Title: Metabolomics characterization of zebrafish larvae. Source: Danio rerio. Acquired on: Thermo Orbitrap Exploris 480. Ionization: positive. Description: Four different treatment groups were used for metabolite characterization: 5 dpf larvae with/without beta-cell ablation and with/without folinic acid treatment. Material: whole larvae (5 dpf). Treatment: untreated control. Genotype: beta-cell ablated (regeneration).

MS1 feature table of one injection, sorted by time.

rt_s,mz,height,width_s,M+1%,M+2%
53,131.904,8.6e4,31,-,-
59,128.904,8.5e4,44,-,-
65,101.107,4.0e5,2,-,-
65,307.097,3.0e5,2,-,-
65,203.121,1.8e5,3,-,-
65,399.123,1.3e5,2,-,-
66,322.186,8.8e4,14,18,-
66,360.311,7.5e4,5,-,-
67,152.057,3.6e5,42,6,-
67,163.133,2.3e5,36,-,-
67,159.113,1.3e5,62,-,-
67,708.513,9.4e4,38,46,15
68,175.090,1.7e5,74,10,-
70,774.601,2.0e5,38,46,14
70,761.589,9.3e4,77,-,-
70,820.585,8.2e4,54,63,-
70,85.076,4.7e5,3,-,-
70,124.087,3.2e5,3,-,-
70,98.071,2.0e5,3,-,-
70,101.071,1.4e5,46,-,-
73,158.096,2.4e5,95,12,-
76,118.086,5.6e5,22,-,-
78,174.128,1.7e5,97,-,-
79,230.140,7.2e4,47,-,-
81,89.107,1.9e5,45,6,-
84,97.040,9.3e4,75,-,-
85,85.076,5.3e5,3,-,-
85,98.071,1.1e5,3,-,-
87,246.206,4.5e5,72,-,-
87,268.104,1.7e5,70,-,-
88,199.180,3.1e5,482,-,-
93,252.109,1.1e5,45,-,-
93,332.331,1.1e5,70,-,-
104,85.076,4.1e5,3,-,-
104,98.071,1.2e5,3,-,-
105,746.570,1.4e5,73,47,-
105,242.981,2.5e5,4,-,-
106,289.133,1.3e5,5,-,-
106,302.128,1.3e5,6,12,-
107,238.026,2.6e5,6,7,-
107,141.042,8.3e4,6,-,-
107,663.144,6.9e5,4,26,14
107,448.107,2.1e5,4,16,-
107,878.180,1.5e5,4,35,26
107,220.999,1.3e5,6,-,-
107,668.099,1.1e5,4,29,17
108,85.076,4.2e5,3,-,-
108,98.071,1.8e5,3,-,-
108,491.292,1.0e5,6,33,-
109,446.375,1.2e5,4,-,-
109,532.354,1.0e5,9,37,-
109,445.368,8.6e4,4,-,-
110,483.091,1.3e5,5,24,-
110,428.364,1.1e5,6,-,-
110,427.357,1.0e5,6,-,-
110,135.055,8.6e4,5,-,-
111,285.081,2.8e5,6,12,-
111,344.226,2.0e5,4,20,-
112,416.268,2.8e5,5,22,-
112,153.048,2.2e5,5,-,-
112,182.081,2.0e5,5,-,-
112,330.210,1.9e5,4,19,-
112,250.032,1.8e5,5,-,-
112,233.005,1.4e5,5,-,-
112,336.311,1.4e5,5,21,-
112,319.284,1.4e5,5,18,-
112,316.194,7.7e4,4,-,-
112,287.096,5.4e5,7,13,4
112,85.076,4.3e5,3,-,-
112,124.087,4.1e5,3,-,-
112,318.054,3.3e5,6,16,-
112,341.178,3.2e5,5,17,-
112,460.294,3.0e5,5,24,-
112,98.071,2.8e5,3,-,-
112,504.322,2.5e5,8,26,-
112,307.039,1.3e5,5,-,-
112,380.337,1.2e5,5,25,-
112,301.119,1.1e5,6,-,-
112,488.325,1.1e5,6,25,-
112,363.311,1.0e5,5,-,-
112,444.299,8.8e4,6,26,-
112,323.168,7.5e4,4,-,-
112,245.048,7.3e4,8,-,-
113,429.373,7.2e5,8,-,-
113,344.189,3.4e5,6,17,-
113,327.163,2.7e5,5,20,-
113,294.043,2.7e5,5,15,-
113,468.390,1.4e5,6,30,-
113,309.054,1.4e5,6,-,-
113,424.364,1.3e5,5,19,-
113,548.346,8.2e4,6,-,-
113,447.382,7.6e4,9,-,-
113,309.152,7.3e4,5,-,-
114,458.234,1.2e5,5,30,-
114,512.416,8.2e4,6,28,-
114,311.237,8.0e4,6,-,-
115,453.278,5.9e5,5,27,-
115,511.345,4.5e5,5,30,-
115,528.372,3.4e5,6,36,11
115,860.571,2.1e5,7,56,28
